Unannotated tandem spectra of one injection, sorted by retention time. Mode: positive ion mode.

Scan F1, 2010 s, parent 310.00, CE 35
174.99 | 0.053; 176.87 | 0.068
201.91 | 0.104; 203.94 | 0.225
207.93 | 0.070; 208.98 | 0.075
209.95 | 0.061; 211.00 | 0.065
239.84 | 0.052; 243.95 | 0.313
245.00 | 0.243; 245.98 | 0.658
246.93 | 0.196; 265.00 | 0.205
266.14 | 0.050; 266.84 | 0.096
267.82 | 0.517; 268.86 | 0.084
279.12 | 0.047; 280.96 | 0.121
281.96 | 1.000; 282.95 | 0.168

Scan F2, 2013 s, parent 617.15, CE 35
471.01 | 1.000; 472.01 | 0.192
472.99 | 0.021

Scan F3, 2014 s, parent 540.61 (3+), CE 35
456.06 | 0.037; 491.18 | 0.121
491.45 | 0.083; 491.67 | 0.065
491.96 | 0.035; 497.59 | 0.044
497.96 | 0.030; 498.19 | 0.032
509.29 | 0.062; 509.55 | 0.130
509.86 | 0.065; 525.36 | 0.039
525.56 | 0.055; 525.73 | 0.096
582.35 | 0.035; 680.20 | 0.048
680.38 | 0.048; 736.22 | 1.000
736.81 | 0.838; 737.21 | 0.365
737.68 | 0.072; 737.95 | 0.069

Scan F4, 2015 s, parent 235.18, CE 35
85.95 | 1.000; 86.92 | 0.054

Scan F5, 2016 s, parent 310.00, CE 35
146.99 | 0.036; 174.91 | 0.052
176.82 | 0.072; 201.93 | 0.110
202.95 | 0.048; 203.93 | 0.219
207.99 | 0.068; 208.94 | 0.087
209.99 | 0.042; 210.92 | 0.040
239.85 | 0.034; 243.99 | 0.309
245.02 | 0.169; 246.00 | 0.707
246.99 | 0.183; 265.00 | 0.091
266.89 | 0.072; 267.83 | 0.593
268.85 | 0.065; 280.97 | 0.134
281.91 | 1.000; 282.92 | 0.123

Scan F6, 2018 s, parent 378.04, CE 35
307.86 | 0.050; 308.87 | 0.143
309.85 | 1.000; 310.87 | 0.129

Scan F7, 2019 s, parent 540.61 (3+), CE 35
456.11 | 0.022; 481.85 | 0.024
484.31 | 0.024; 491.12 | 0.138
491.47 | 0.091; 491.84 | 0.056
492.08 | 0.032; 497.64 | 0.037
497.84 | 0.032; 498.21 | 0.040
509.60 | 0.091; 509.93 | 0.076
525.50 | 0.094; 525.98 | 0.030
582.49 | 0.039; 583.28 | 0.033
626.24 | 0.023; 679.74 | 0.039
680.20 | 0.040; 736.26 | 1.000
736.81 | 0.877; 737.67 | 0.063

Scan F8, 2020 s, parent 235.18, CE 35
85.92 | 1.000; 86.93 | 0.042

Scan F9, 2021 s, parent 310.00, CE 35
174.97 | 0.053; 176.85 | 0.093
201.93 | 0.137; 202.96 | 0.047
203.96 | 0.295; 208.04 | 0.042
208.97 | 0.108; 210.03 | 0.041
211.04 | 0.066; 239.77 | 0.042
244.00 | 0.323; 244.99 | 0.219
246.00 | 0.781; 246.93 | 0.157
264.93 | 0.044; 266.87 | 0.065
267.08 | 0.063; 267.87 | 0.621
268.88 | 0.083; 281.01 | 0.115
281.92 | 1.000; 282.90 | 0.159

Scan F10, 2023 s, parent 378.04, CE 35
307.83 | 0.040; 307.99 | 0.038
308.91 | 0.143; 309.87 | 1.000
310.83 | 0.137

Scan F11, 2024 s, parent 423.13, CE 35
261.01 | 1.000; 261.96 | 0.131

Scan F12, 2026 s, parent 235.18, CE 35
85.90 | 1.000; 86.91 | 0.052

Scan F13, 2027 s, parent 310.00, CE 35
174.92 | 0.069; 176.90 | 0.077
201.88 | 0.135; 203.56 | 0.044
203.92 | 0.248; 208.03 | 0.042
209.05 | 0.133; 209.87 | 0.039
210.91 | 0.049; 239.95 | 0.040
243.89 | 0.335; 244.91 | 0.181
245.92 | 0.585; 246.93 | 0.176
266.69 | 0.054; 266.91 | 0.048
267.82 | 0.566; 268.68 | 0.052
269.00 | 0.081; 280.95 | 0.139
281.92 | 1.000; 282.83 | 0.128

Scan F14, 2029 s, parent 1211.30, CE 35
471.01 | 0.165; 617.05 | 1.000
618.00 | 0.148

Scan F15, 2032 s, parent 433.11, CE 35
286.99 | 1.000; 287.99 | 0.141

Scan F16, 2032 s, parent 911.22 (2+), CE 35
286.94 | 0.852; 287.99 | 0.117
387.10 | 0.056; 432.97 | 0.595
433.98 | 0.144; 434.93 | 0.046
468.07 | 0.053; 541.02 | 0.115
541.30 | 0.058; 594.87 | 0.297
595.62 | 0.036; 595.94 | 0.082
614.03 | 0.153; 614.42 | 0.099
614.97 | 0.040; 1065.00 | 1.000
1065.97 | 0.514; 1066.89 | 0.160
1067.12 | 0.157; 1226.91 | 0.729
1227.86 | 0.525; 1228.92 | 0.145

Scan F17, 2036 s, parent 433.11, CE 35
287.00 | 1.000; 287.95 | 0.140

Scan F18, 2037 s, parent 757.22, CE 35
287.07 | 0.999; 288.06 | 0.043
432.88 | 1.000; 433.93 | 0.033
449.05 | 0.043; 594.85 | 0.282

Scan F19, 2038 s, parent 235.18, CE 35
85.90 | 1.000; 86.95 | 0.077

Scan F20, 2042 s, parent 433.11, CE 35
286.92 | 1.000; 287.92 | 0.149

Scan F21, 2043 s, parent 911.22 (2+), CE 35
287.04 | 0.889; 288.05 | 0.130
387.03 | 0.053; 432.93 | 0.663
433.88 | 0.114; 468.02 | 0.086
468.45 | 0.030; 540.93 | 0.081
541.59 | 0.029; 594.78 | 0.260
595.73 | 0.062; 595.94 | 0.067
613.99 | 0.170; 614.51 | 0.072
614.80 | 0.060; 881.82 | 0.033
1064.96 | 1.000; 1066.00 | 0.506
1066.95 | 0.155; 1226.87 | 0.875
1227.85 | 0.448; 1228.79 | 0.150

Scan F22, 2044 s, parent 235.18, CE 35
85.91 | 1.000; 86.93 | 0.064

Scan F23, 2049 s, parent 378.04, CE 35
307.91 | 0.044; 308.92 | 0.130
309.89 | 1.000; 310.84 | 0.132

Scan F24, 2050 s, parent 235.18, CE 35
85.92 | 1.000; 86.94 | 0.062
194.96 | 0.022

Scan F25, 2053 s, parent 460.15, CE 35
144.94 | 0.047; 176.92 | 0.477
177.95 | 0.034; 195.00 | 0.222
200.96 | 0.021; 218.82 | 0.031
219.04 | 0.037; 236.83 | 0.020
240.96 | 0.047; 248.86 | 0.027
260.95 | 0.023; 284.99 | 0.061
302.96 | 0.056; 360.92 | 0.022
388.86 | 0.100; 406.80 | 0.178
407.02 | 0.178; 424.79 | 1.000
425.54 | 0.042; 425.94 | 0.092
442.06 | 0.045; 442.64 | 0.168

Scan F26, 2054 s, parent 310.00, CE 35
174.82 | 0.050; 176.97 | 0.101
179.94 | 0.039; 201.89 | 0.115
203.86 | 0.289; 207.98 | 0.062
209.01 | 0.126; 210.03 | 0.039
211.11 | 0.057; 224.87 | 0.042
243.97 | 0.275; 245.02 | 0.223
245.95 | 0.812; 246.91 | 0.246
247.91 | 0.033; 266.83 | 0.091
267.83 | 0.680; 268.87 | 0.107
280.84 | 0.090; 281.08 | 0.092
281.87 | 1.000; 282.91 | 0.131

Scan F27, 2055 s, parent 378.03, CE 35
307.92 | 0.046; 308.91 | 0.126
309.87 | 1.000; 310.87 | 0.116

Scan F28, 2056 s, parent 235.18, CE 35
85.92 | 1.000; 86.95 | 0.065

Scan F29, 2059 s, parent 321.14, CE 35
181.90 | 1.000; 302.41 | 0.171
302.87 | 0.167; 304.00 | 0.021

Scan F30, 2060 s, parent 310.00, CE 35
174.88 | 0.064; 176.86 | 0.110
180.07 | 0.033; 201.87 | 0.124
202.86 | 0.047; 203.85 | 0.220
208.03 | 0.043; 209.00 | 0.117
209.96 | 0.054; 210.91 | 0.037
240.00 | 0.031; 243.95 | 0.308
244.94 | 0.220; 245.96 | 0.708
246.88 | 0.141; 265.87 | 0.036
266.77 | 0.093; 267.83 | 0.660
268.80 | 0.052; 280.99 | 0.155
281.96 | 1.000; 282.96 | 0.108

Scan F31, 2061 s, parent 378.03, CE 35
203.00 | 0.020; 307.99 | 0.041
308.99 | 0.142; 309.91 | 1.000
310.87 | 0.121

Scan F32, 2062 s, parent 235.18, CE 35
85.96 | 1.000; 86.98 | 0.047

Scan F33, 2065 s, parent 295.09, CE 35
93.94 | 0.088; 103.87 | 0.046
146.00 | 0.056; 157.92 | 0.028
163.00 | 0.027; 173.92 | 0.340
174.95 | 0.035; 191.96 | 0.035
201.91 | 0.210; 232.99 | 0.153
234.00 | 0.024; 249.00 | 0.045
276.93 | 1.000; 277.91 | 0.141

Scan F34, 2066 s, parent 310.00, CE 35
174.93 | 0.047; 176.87 | 0.062
179.87 | 0.029; 201.82 | 0.091
203.91 | 0.230; 208.00 | 0.093
209.00 | 0.086; 209.96 | 0.056
211.03 | 0.044; 239.92 | 0.050
243.88 | 0.269; 244.92 | 0.206
245.99 | 0.687; 246.95 | 0.107
266.71 | 0.046; 266.90 | 0.050
267.83 | 0.627; 268.85 | 0.060
280.97 | 0.106; 281.95 | 1.000
282.91 | 0.114; 291.07 | 0.040

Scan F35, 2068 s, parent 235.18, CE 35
85.95 | 1.000; 86.95 | 0.043

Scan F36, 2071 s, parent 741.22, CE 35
286.99 | 1.000; 324.94 | 0.044
328.97 | 0.048; 397.01 | 0.044
414.96 | 0.026; 433.00 | 0.968
433.95 | 0.047; 437.03 | 0.091
457.07 | 0.021; 576.94 | 0.034
578.92 | 0.170; 594.88 | 0.629
595.95 | 0.038; 596.17 | 0.026
648.16 | 0.020; 721.02 | 0.031
722.84 | 0.020

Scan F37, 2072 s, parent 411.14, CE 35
349.08 | 0.089; 375.04 | 0.038
393.03 | 1.000; 394.00 | 0.064

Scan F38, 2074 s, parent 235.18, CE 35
85.97 | 1.000; 86.95 | 0.057

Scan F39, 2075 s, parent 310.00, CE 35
174.89 | 0.075; 176.86 | 0.129
201.83 | 0.123; 202.81 | 0.049
203.91 | 0.198; 207.77 | 0.034
207.96 | 0.058; 208.93 | 0.105
209.97 | 0.046; 210.98 | 0.049
239.94 | 0.034; 243.92 | 0.342
244.95 | 0.206; 245.88 | 0.644
246.91 | 0.179; 253.00 | 0.043
266.76 | 0.100; 267.81 | 0.626
268.77 | 0.083; 280.87 | 0.183
281.86 | 1.000; 282.91 | 0.115

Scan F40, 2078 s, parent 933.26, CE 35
286.99 | 0.785; 339.06 | 0.037
432.87 | 1.000; 594.70 | 0.041
594.95 | 0.040; 786.90 | 0.034
870.24 | 0.023; 886.63 | 0.023
913.07 | 0.027; 913.58 | 0.038
913.71 | 0.028; 917.04 | 0.020

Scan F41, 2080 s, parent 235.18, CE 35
85.91 | 1.000; 86.94 | 0.057

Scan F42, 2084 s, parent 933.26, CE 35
287.00 | 1.000; 338.79 | 0.042
339.08 | 0.043; 432.91 | 0.950
500.76 | 0.040; 608.98 | 0.063
770.96 | 0.031; 787.01 | 0.022

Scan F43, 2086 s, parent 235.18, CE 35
85.96 | 1.000; 86.95 | 0.062

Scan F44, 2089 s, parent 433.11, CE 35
287.00 | 1.000; 287.99 | 0.124

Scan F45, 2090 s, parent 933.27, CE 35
271.01 | 0.076; 287.01 | 0.880
338.94 | 0.066; 432.88 | 1.000
609.01 | 0.356; 609.96 | 0.050
770.89 | 0.139; 772.15 | 0.023
784.68 | 0.024; 786.84 | 0.030
787.12 | 0.023; 848.13 | 0.022
856.22 | 0.021; 858.09 | 0.020
869.98 | 0.024; 876.09 | 0.026
877.13 | 0.038; 894.72 | 0.023
895.86 | 0.024; 898.70 | 0.028
905.26 | 0.033; 907.30 | 0.039

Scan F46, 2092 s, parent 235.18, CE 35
85.92 | 1.000; 86.90 | 0.045

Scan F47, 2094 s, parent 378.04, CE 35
307.95 | 0.052; 308.88 | 0.136
309.87 | 1.000; 310.89 | 0.134

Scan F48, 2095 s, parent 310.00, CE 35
174.87 | 0.060; 176.82 | 0.105
180.07 | 0.036; 201.91 | 0.129
203.92 | 0.171; 207.99 | 0.053
208.97 | 0.078; 209.99 | 0.044
210.92 | 0.036; 217.95 | 0.037
224.93 | 0.035; 239.90 | 0.038
243.95 | 0.299; 244.95 | 0.224
245.96 | 0.650; 246.97 | 0.165
266.89 | 0.066; 267.83 | 0.624
268.85 | 0.061; 280.96 | 0.140
281.99 | 1.000; 282.92 | 0.125

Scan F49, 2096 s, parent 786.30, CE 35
307.09 | 0.064; 399.13 | 0.059
465.14 | 0.025; 483.08 | 0.058
500.93 | 0.043; 557.06 | 0.119
574.99 | 0.390; 592.38 | 0.041
592.78 | 0.085; 659.09 | 0.024
715.13 | 0.022; 732.94 | 0.133
751.00 | 1.000; 751.94 | 0.032
769.09 | 0.023

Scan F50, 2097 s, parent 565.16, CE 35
287.00 | 0.125; 418.88 | 0.084
432.95 | 1.000; 433.92 | 0.130

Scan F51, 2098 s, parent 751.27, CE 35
289.07 | 0.093; 292.97 | 0.436
307.02 | 0.218; 381.19 | 0.170
399.09 | 0.057; 446.96 | 0.062
447.22 | 0.063; 464.79 | 0.129
465.12 | 0.139; 482.97 | 0.169
539.06 | 0.207; 557.12 | 0.392
574.97 | 0.205; 640.92 | 0.057
658.86 | 0.071; 686.86 | 0.061
709.36 | 0.056; 715.06 | 0.085
731.60 | 0.106; 732.28 | 0.059
733.06 | 1.000; 734.07 | 0.137

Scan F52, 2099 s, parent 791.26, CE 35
414.99 | 0.021; 439.05 | 0.155
440.14 | 0.034; 481.13 | 0.066
523.16 | 0.056; 597.18 | 0.042
615.16 | 1.000; 616.15 | 0.293
617.21 | 0.037; 657.19 | 0.064
658.28 | 0.025; 711.26 | 0.028
755.23 | 0.048; 756.18 | 0.027
773.20 | 0.151; 774.20 | 0.044

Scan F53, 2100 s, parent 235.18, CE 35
85.91 | 1.000; 86.92 | 0.056

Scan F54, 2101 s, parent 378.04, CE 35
307.96 | 0.031; 308.90 | 0.128
309.92 | 1.000; 310.87 | 0.114

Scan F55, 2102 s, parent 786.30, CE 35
292.97 | 0.029; 307.04 | 0.064
325.04 | 0.022; 398.92 | 0.037
399.12 | 0.040; 483.11 | 0.050
500.71 | 0.026; 501.09 | 0.039
557.00 | 0.086; 574.85 | 0.337
575.11 | 0.310; 576.06 | 0.024
592.32 | 0.023; 592.80 | 0.080
732.96 | 0.164; 749.99 | 0.020
751.01 | 1.000; 752.02 | 0.088

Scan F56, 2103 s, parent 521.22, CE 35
159.00 | 0.042; 196.90 | 0.020
200.88 | 0.030; 214.84 | 0.031
234.94 | 0.025; 252.74 | 0.027
256.91 | 0.037; 273.13 | 0.027
274.96 | 0.037; 293.00 | 0.943
293.84 | 0.020; 294.01 | 0.039
326.84 | 0.046; 327.10 | 0.099
466.92 | 0.024; 467.31 | 0.020
485.07 | 0.065; 503.05 | 1.000
503.94 | 0.064; 504.22 | 0.058

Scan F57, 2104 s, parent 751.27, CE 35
288.82 | 0.048; 289.08 | 0.039
292.99 | 0.448; 307.04 | 0.136
363.09 | 0.042; 381.00 | 0.082
399.05 | 0.050; 423.08 | 0.041
446.90 | 0.040; 447.12 | 0.037
464.98 | 0.164; 483.14 | 0.115
520.97 | 0.044; 539.12 | 0.244
556.88 | 0.224; 557.13 | 0.258
574.85 | 0.090; 575.15 | 0.090
714.96 | 0.056; 715.18 | 0.058
733.04 | 1.000; 734.13 | 0.068

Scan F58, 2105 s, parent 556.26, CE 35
482.01 | 0.043; 482.61 | 0.034
502.92 | 0.029; 503.07 | 0.030
503.28 | 0.021; 520.96 | 1.000
531.59 | 0.023; 538.10 | 0.035
538.37 | 0.045; 538.70 | 0.110
538.98 | 0.127

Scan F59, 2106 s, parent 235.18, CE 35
85.96 | 1.000; 86.96 | 0.047

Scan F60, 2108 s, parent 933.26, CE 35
270.99 | 0.194; 286.82 | 0.022
287.04 | 0.030; 432.88 | 0.044
433.11 | 0.044; 608.96 | 1.000
610.02 | 0.153; 636.95 | 0.034
770.96 | 0.691; 771.84 | 0.126
787.09 | 0.032; 835.36 | 0.029

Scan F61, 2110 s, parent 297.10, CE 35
146.96 | 1.000; 164.91 | 0.050
279.01 | 0.215

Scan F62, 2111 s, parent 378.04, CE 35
307.83 | 0.044; 308.87 | 0.136
309.86 | 1.000; 310.88 | 0.141

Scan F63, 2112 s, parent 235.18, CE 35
85.90 | 1.000; 86.95 | 0.055

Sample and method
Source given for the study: Lotus japonicus
Mass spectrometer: LTQ-FT (Thermo Fisher Scientific)
Run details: ecotype: MG-20; tissue: leaf; organism: Lotus japonicus
Project: Metabolic profiling of flavonoids in Lotus japonicus
